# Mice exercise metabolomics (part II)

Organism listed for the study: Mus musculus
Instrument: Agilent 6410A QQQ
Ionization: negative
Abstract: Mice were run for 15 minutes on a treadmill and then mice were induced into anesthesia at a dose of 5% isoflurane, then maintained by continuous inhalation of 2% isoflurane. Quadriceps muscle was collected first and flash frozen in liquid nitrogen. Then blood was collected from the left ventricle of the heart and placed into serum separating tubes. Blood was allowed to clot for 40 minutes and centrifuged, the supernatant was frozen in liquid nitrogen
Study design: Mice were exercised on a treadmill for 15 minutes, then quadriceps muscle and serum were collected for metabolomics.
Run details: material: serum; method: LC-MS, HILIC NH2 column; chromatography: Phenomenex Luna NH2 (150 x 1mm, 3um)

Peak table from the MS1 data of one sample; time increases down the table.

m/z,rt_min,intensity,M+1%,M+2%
162.840,28.42,8.5e2,-,-
180.995,28.42,6.7e2,-,-
1033.988,28.44,9.8e2,-,-
289.909,28.44,8.6e2,-,-
855.979,28.44,8.5e2,-,-
474.842,28.44,8.4e2,-,-
259.921,28.44,8.2e2,-,-
501.269,28.46,6.8e2,-,-
272.891,28.51,2.2e3,-,-
134.903,28.52,1.7e3,-,-
325.028,28.56,1.3e3,-,-
487.290,28.56,7.8e2,-,-
284.271,28.56,6.7e2,-,-
143.113,28.57,1.4e3,-,-
339.041,28.57,1.0e3,-,-
366.892,28.57,9.6e2,-,-
197.814,28.59,1.7e3,-,-
396.868,28.59,1.2e3,-,-
199.810,28.59,9.4e2,-,-
121.036,28.59,7.4e2,-,-
444.982,28.59,7.0e2,-,-
280.991,28.61,1.1e3,-,-
380.980,28.61,7.3e2,-,-
292.896,28.62,1.6e3,-,-
209.072,28.62,1.1e3,-,-
290.914,28.62,8.2e2,-,-
330.923,28.64,2.0e3,32,-
325.023,28.64,1.4e3,-,-
330.976,28.64,1.1e3,-,-
174.063,28.64,7.4e2,-,-
235.185,28.66,1.7e3,-,-
289.912,28.67,7.9e2,-,-
337.903,28.67,7.4e2,-,-
136.894,28.67,7.2e2,-,-
180.997,28.67,6.9e2,-,-
311.911,28.69,9.8e2,-,-
260.922,28.69,9.5e2,-,-
332.920,28.71,1.1e3,-,-
266.154,28.71,6.9e2,-,-
257.928,28.72,1.3e3,-,-
313.911,28.72,6.9e2,-,-
248.049,28.74,1.1e3,-,-
271.161,28.74,9.6e2,-,-
299.829,28.76,7.1e2,-,-
209.939,28.77,1.8e3,-,-
208.077,28.77,1.7e3,-,-
982.999,28.77,1.4e3,-,-
162.842,28.77,9.0e2,-,-
311.917,28.77,9.0e2,-,-
134.898,28.79,1.7e3,-,-
171.144,28.79,1.6e3,-,-
59.017,28.79,1.0e3,-,-
997.014,28.79,1.0e3,-,-
280.987,28.79,1.0e3,-,-
257.822,28.79,9.8e2,-,-
297.828,28.79,8.9e2,-,-
293.184,28.79,8.7e2,-,-
290.910,28.79,8.5e2,-,-
195.912,28.79,7.2e2,-,-
209.070,28.81,1.1e3,-,-
263.059,28.82,1.3e3,-,-
474.846,28.82,7.7e2,-,-
160.846,28.82,7.7e2,-,-
174.959,28.84,1.5e3,-,-
274.059,28.84,8.5e2,-,-
268.158,28.84,8.3e2,-,-
211.936,28.84,7.4e2,-,-
195.038,28.84,7.3e2,-,-
501.268,28.86,8.4e2,-,-
313.915,28.86,6.8e2,-,-
129.096,28.87,8.8e2,-,-
310.906,28.89,1.1e3,-,-
136.941,28.91,1.5e3,-,-
173.961,28.91,1.5e3,-,-
364.892,28.91,1.4e3,-,-
330.982,28.92,1.0e3,-,-
209.073,28.92,9.5e2,-,-
271.162,28.92,9.1e2,-,-
293.180,28.94,1.0e3,-,-
335.903,28.94,8.4e2,-,-
444.973,28.94,8.2e2,-,-
332.918,28.96,1.1e3,-,-
417.076,28.97,9.6e2,-,-
329.928,28.97,7.6e2,-,-
350.862,28.99,7.9e2,-,-
268.907,29.01,7.1e2,-,-
195.815,29.02,1.5e3,-,-
241.222,29.02,7.3e2,-,-
474.840,29.04,7.0e2,-,-
234.008,29.04,6.7e2,-,-
339.035,29.06,9.7e2,-,-
331.923,29.07,7.4e2,-,-
227.206,29.09,1.4e3,-,-
197.814,29.11,1.6e3,-,-
173.964,29.11,1.2e3,-,-
274.055,29.11,9.2e2,-,-
274.886,29.11,8.2e2,-,-
129.096,29.11,8.2e2,-,-
338.900,29.12,6.8e2,-,-
143.113,29.14,1.9e3,-,-
235.186,29.14,1.5e3,-,-
209.941,29.14,1.4e3,-,-
330.926,29.16,1.5e3,-,-
271.159,29.16,8.7e2,-,-
339.040,29.16,8.0e2,-,-
487.280,29.16,7.5e2,-,-
257.825,29.16,6.6e2,-,-
141.018,29.16,6.5e2,-,-
136.942,29.17,1.3e3,-,-
174.064,29.17,8.2e2,-,-
439.118,29.17,7.6e2,-,-
430.977,29.17,7.1e2,-,-
344.986,29.17,6.9e2,-,-
345.097,29.17,6.7e2,-,-
219.849,29.17,6.7e2,-,-
285.105,29.19,2.2e3,23,-
196.906,29.19,8.6e2,-,-
365.035,29.19,6.6e2,-,-
263.059,29.21,1.0e3,-,-
394.977,29.21,7.8e2,-,-
212.936,29.21,6.9e2,-,-
121.033,29.22,7.5e2,-,-
329.922,29.22,6.5e2,-,-
444.980,29.24,7.9e2,-,-
273.885,29.24,7.1e2,-,-
474.841,29.24,7.1e2,-,-
199.172,29.26,1.4e3,-,-
177.045,29.26,1.1e3,-,-
439.113,29.26,7.9e2,-,-
195.910,29.26,6.6e2,-,-
325.024,29.27,1.4e3,-,-
594.968,29.27,7.4e2,-,-
208.074,29.29,1.9e3,-,-
193.056,29.29,1.7e3,-,-
116.930,29.29,7.5e2,-,-
260.920,29.29,6.9e2,-,-
313.908,29.31,7.9e2,-,-
334.152,29.31,7.4e2,-,-
276.936,29.32,6.7e2,-,-
268.160,29.32,6.6e2,-,-
136.939,29.34,1.5e3,-,-
248.046,29.34,1.3e3,-,-
444.974,29.34,9.3e2,-,-
233.050,29.34,6.8e2,-,-
271.165,29.36,9.5e2,-,-
259.924,29.36,9.3e2,-,-
474.844,29.36,6.9e2,-,-
115.079,29.37,1.7e3,-,-
325.019,29.37,1.1e3,-,-
280.985,29.37,9.9e2,-,-
334.150,29.37,8.0e2,-,-
880.021,29.37,6.8e2,-,-
292.894,29.39,1.5e3,-,-
271.087,29.41,7.6e2,-,-
330.981,29.42,1.1e3,-,-
274.055,29.42,1.0e3,-,-
195.036,29.42,8.6e2,-,-
241.219,29.42,8.0e2,-,-
174.061,29.42,7.7e2,-,-
330.921,29.44,2.0e3,33,-
235.184,29.44,1.6e3,-,-
136.895,29.44,8.4e2,-,-
261.062,29.47,2.2e3,-,-
199.175,29.47,1.6e3,-,-
287.917,29.47,1.5e3,-,-
173.963,29.47,1.2e3,-,-
339.041,29.47,9.8e2,-,-
327.022,29.47,8.0e2,-,-
209.068,29.49,9.1e2,-,-
285.106,29.51,1.9e3,-,-
195.813,29.51,1.7e3,-,-
280.990,29.51,8.8e2,-,-
143.110,29.52,2.0e3,-,-
209.072,29.52,1.1e3,-,-
212.935,29.52,6.8e2,-,-
171.141,29.54,2.2e3,-,-
227.204,29.54,1.7e3,-,-
314.908,29.54,1.6e3,-,-
256.238,29.54,1.1e3,-,-
196.907,29.54,1.0e3,-,-
250.980,29.54,6.8e2,-,-
195.816,29.56,1.2e3,-,-
248.050,29.56,1.0e3,-,-
345.093,29.56,7.6e2,-,-
313.913,29.56,7.3e2,-,-
356.995,29.56,6.6e2,-,-
130.997,29.57,8.6e2,-,-
394.981,29.57,7.3e2,-,-
331.106,29.57,6.9e2,-,-
287.913,29.59,1.5e3,-,-
234.004,29.59,7.9e2,-,-
338.899,29.59,6.7e2,-,-
209.937,29.61,1.5e3,-,-
268.904,29.62,9.4e2,-,-
121.033,29.64,8.2e2,-,-
275.108,29.64,7.8e2,-,-
284.268,29.64,6.7e2,-,-
273.887,29.64,6.6e2,-,-
234.929,29.66,2.2e3,-,-
199.807,29.66,1.0e3,-,-
